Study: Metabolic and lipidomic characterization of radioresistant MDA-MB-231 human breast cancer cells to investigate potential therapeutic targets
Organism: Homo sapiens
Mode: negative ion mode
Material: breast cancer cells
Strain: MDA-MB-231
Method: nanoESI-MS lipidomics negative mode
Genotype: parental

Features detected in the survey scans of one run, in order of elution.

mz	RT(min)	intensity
637.0	1.82	2.0e3
619.1	1.82	2.0e3
656.0	1.82	1.9e3
1012.7	1.82	1.9e3
614.1	1.82	3.3e3
790.0	1.82	3.2e3
757.8	1.82	3.1e3
632.8	1.82	2.3e3
560.0	1.82	3.6e3
589.1	1.82	3.5e3
614.3	1.82	3.2e3
818.5	1.82	3.0e3
1067.0	1.82	2.4e3
721.5	1.82	2.0e3
596.2	1.83	5.2e3
550.2	1.83	4.0e3
534.2	1.83	3.2e3
626.2	1.83	2.9e3
507.1	1.83	2.4e3
600.4	1.83	2.2e3
791.5	1.83	2.1e3
558.6	1.83	5.0e3
835.7	1.83	3.7e3
748.5	1.83	3.3e3
805.5	1.83	3.1e3
552.5	1.83	2.1e3
746.7	1.83	1.9e3
761.3	1.83	4.3e3
556.8	1.83	3.4e3
640.1	1.83	2.4e3
789.2	1.83	5.1e3
616.2	1.83	4.6e3
861.7	1.83	3.5e3
810.0	1.83	2.8e3
774.6	1.83	2.3e3
834.1	1.83	2.3e3
1038.5	1.83	2.1e3
838.6	1.83	2.0e3
886.6	1.83	4.6e3
888.6	1.83	3.4e3
537.8	1.83	3.3e3
834.4	1.83	3.3e3
818.5	1.84	4.0e3
761.7	1.84	3.9e3
511.5	1.84	3.6e3
580.2	1.84	3.3e3
593.4	1.84	3.1e3
576.2	1.84	3.8e3
836.5	1.84	3.3e3
567.8	1.84	3.3e3
889.7	1.84	3.2e3
591.3	1.84	3.1e3
718.8	1.84	3.0e3
810.5	1.84	2.9e3
1065.3	1.84	2.0e3
570.2	1.84	1.9e3
600.0	1.84	3.2e3
618.0	1.84	3.0e3
634.6	1.84	2.2e3
619.3	1.84	2.1e3
844.6	1.84	2.1e3
1065.9	1.84	2.0e3
548.3	1.84	1.9e3
612.3	1.84	5.0e3
808.4	1.84	4.1e3
805.7	1.84	2.8e3
719.6	1.84	2.6e3
634.1	1.84	2.3e3
633.4	1.84	2.3e3
569.2	1.84	2.2e3
600.5	1.84	2.2e3
1089.8	1.84	2.2e3
598.9	1.84	1.9e3
732.3	1.84	1.9e3
884.6	1.84	1.9e3
835.6	1.85	4.5e3
595.4	1.85	4.1e3
597.1	1.85	2.7e3
831.5	1.85	2.3e3
580.9	1.85	2.2e3
592.3	1.85	3.9e3
593.3	1.85	3.2e3
864.7	1.85	2.6e3
1012.6	1.85	2.0e3
636.3	1.85	1.9e3
748.6	1.85	3.4e3
889.7	1.85	2.7e3
809.2	1.85	2.7e3
812.5	1.85	2.0e3
1085.9	1.85	2.0e3
886.6	1.85	4.7e3
509.3	1.85	4.5e3
718.7	1.85	3.8e3
600.0	1.85	2.8e3
716.6	1.85	2.1e3
565.8	1.85	5.1e3
759.8	1.85	4.7e3
611.4	1.85	4.2e3
862.7	1.85	3.0e3
589.8	1.85	3.0e3
